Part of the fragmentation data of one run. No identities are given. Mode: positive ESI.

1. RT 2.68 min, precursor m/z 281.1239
++++, >60%	281.1241, 120.0542
+++, 25-60%	124.0615, 155.9887
++, 5-25%	108.0171, 186.0133, 279.1043, 105.0417, 143.0623, 204.0272

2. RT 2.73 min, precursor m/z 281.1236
++++, >60%	281.1245
+++, 25-60%	124.0602
++, 5-25%	120.0547, 86.0658, 105.0426, 147.0542, 279.1086, 133.0763, 145.0777, 119.0609

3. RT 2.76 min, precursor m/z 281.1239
++++, >60%	263.0056
++, 5-25%	203.9860, 219.0127, 281.1239, 124.0622, 105.0404, 145.0785, 131.0573, 159.0977, 279.1074

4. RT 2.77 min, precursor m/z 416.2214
++++, >60%	216.1059
+++, 25-60%	202.0902, 159.0434, 123.0902
++, 5-25%	173.1097, 217.1077, 145.0276, 115.0121, 159.0926, 99.0133

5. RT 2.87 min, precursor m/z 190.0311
++++, >60%	172.0188, 190.0310, 144.0212, 116.0227
++, 5-25%	128.0249, 89.0098, 173.0211

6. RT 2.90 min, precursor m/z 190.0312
++++, >60%	172.0192, 190.0312, 144.0211
+++, 25-60%	116.0230
++, 5-25%	128.0239, 89.0098, 173.0235, 120.0173, 162.0358, 117.0261

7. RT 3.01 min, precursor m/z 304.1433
++++, >60%	286.1684, 212.1257
+++, 25-60%	304.1428
++, 5-25%	276.1461, 287.1711, 213.1293, 195.0973, 184.0930
+, <5%	143.0610, 258.1355

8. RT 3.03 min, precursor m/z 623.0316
++++, >60%	623.0314, 540.0042
+++, 25-60%	477.9856, 558.0158
++, 5-25%	475.9899, 393.9639, 455.9830, 413.9721, 415.9665, 331.9448

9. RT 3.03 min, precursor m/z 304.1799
++++, >60%	286.1680
++, 5-25%	304.1797, 287.1712, 184.0934
+, <5%	185.0991

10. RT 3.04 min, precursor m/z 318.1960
++++, >60%	318.1959
++, 5-25%	300.1852
+, <5%	301.1879, 198.1091, 199.1171, 252.1813, 225.1107, 183.0610, 216.1193, 145.0776

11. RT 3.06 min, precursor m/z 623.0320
++++, >60%	623.0321, 540.0046
+++, 25-60%	477.9862, 558.0147
++, 5-25%	393.9645, 475.9906, 455.9831, 413.9709, 415.9668, 331.9433

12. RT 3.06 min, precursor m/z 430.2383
++++, >60%	216.1066
+++, 25-60%	159.0436
++, 5-25%	123.0912, 115.0123, 217.1101, 430.2375, 99.0155
+, <5%	242.1241

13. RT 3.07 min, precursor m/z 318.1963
++++, >60%	318.1965
+++, 25-60%	300.1832
++, 5-25%	301.1837, 198.1086, 86.0668, 146.0945, 244.0826, 199.1157
+, <5%	131.0243, 171.0578

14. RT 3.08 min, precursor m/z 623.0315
++++, >60%	540.0047, 623.0316
+++, 25-60%	477.9856, 558.0162
++, 5-25%	393.9637, 475.9909, 455.9829, 415.9665, 413.9718, 331.9449

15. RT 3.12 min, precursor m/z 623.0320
++++, >60%	623.0319, 540.0042
+++, 25-60%	477.9853, 558.0145
++, 5-25%	393.9638, 475.9904, 455.9836, 413.9710, 415.9662, 331.9440

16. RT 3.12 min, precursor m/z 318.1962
++++, >60%	300.1847
++, 5-25%	301.1881, 318.1960

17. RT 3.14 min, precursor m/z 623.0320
++++, >60%	623.0319, 540.0036
+++, 25-60%	477.9851, 558.0152
++, 5-25%	475.9886, 393.9640, 455.9830, 413.9697, 415.9676, 541.0077

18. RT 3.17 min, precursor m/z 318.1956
++++, >60%	300.1842
+++, 25-60%	254.1769
++, 5-25%	301.1873, 318.1971, 255.1798, 212.1256, 229.1057, 198.1095, 256.1931
+, <5%	160.0909

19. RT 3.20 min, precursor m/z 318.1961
++++, >60%	300.1844, 254.1763
+++, 25-60%	229.1071
++, 5-25%	301.1862, 225.1106, 318.1938, 171.0599, 211.0948, 300.1494, 174.1081

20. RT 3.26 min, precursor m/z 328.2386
++++, >60%	267.1252, 252.1818, 270.1930
+++, 25-60%	187.0567, 225.1118, 268.2124, 159.0587
++, 5-25%	292.2140, 310.2278, 209.0797

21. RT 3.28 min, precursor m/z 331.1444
++++, >60%	267.1253
+++, 25-60%	225.1122, 187.0556
++, 5-25%	224.1021, 173.0406, 225.0751, 268.1279, 271.1982, 183.0621, 197.0783

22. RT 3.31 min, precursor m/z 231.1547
++++, >60%	156.1162, 128.1177
+++, 25-60%	171.1159, 85.0089
++, 5-25%	97.0355, 82.0339, 74.0273, 93.0399, 79.0221, 87.0129

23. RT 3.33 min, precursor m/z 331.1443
++++, >60%	187.0560, 314.1647
+++, 25-60%	225.1113, 159.0589
++, 5-25%	267.1243, 315.1681, 331.1431, 183.0616, 211.0938, 225.0738

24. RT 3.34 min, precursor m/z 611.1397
++++, >60%	163.0174
+++, 25-60%	287.0436
++, 5-25%	164.0217, 288.0464
+, <5%	307.0686, 145.0048

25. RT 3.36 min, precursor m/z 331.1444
++++, >60%	187.0573
+++, 25-60%	267.1240, 225.1128, 314.1646, 331.1458, 159.0585
++, 5-25%	201.0731, 213.0739, 147.0562, 267.1607

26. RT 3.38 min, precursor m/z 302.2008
++++, >60%	302.2005
++, 5-25%	300.1847, 200.1249, 201.1322
+, <5%	287.1757, 198.1103, 214.1429, 286.1719, 199.1185, 133.0747

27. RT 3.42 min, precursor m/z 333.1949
++++, >60%	145.0785, 187.0575, 171.0600
+++, 25-60%	143.0602, 147.0576, 183.0992, 119.0586, 225.1102, 171.0954, 169.0802

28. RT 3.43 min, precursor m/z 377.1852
++++, >60%	377.1852
++, 5-25%	375.1693, 133.0769, 245.1398, 229.1080, 291.1479, 173.1129, 95.0572, 109.0746, 271.1536

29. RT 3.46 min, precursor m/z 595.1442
++++, >60%	147.0211
+++, 25-60%	287.0431
++, 5-25%	148.0246, 291.0742, 119.0231, 288.0466

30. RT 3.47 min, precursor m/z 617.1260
++++, >60%	617.1265
+++, 25-60%	540.0038, 331.0693, 147.0218
++, 5-25%	477.9856, 309.0260, 558.0150, 308.0188, 393.9650, 475.9914

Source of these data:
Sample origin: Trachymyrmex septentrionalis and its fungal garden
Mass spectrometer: impact HD
Study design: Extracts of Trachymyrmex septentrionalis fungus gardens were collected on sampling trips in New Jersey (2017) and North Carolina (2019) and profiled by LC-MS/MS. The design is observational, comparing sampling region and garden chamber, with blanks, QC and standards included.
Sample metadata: extract: dichloromethane:methanol 2:1; latitude and longitude as deposited: 39.71 N, 74.66 W; material: fungus garden
Study: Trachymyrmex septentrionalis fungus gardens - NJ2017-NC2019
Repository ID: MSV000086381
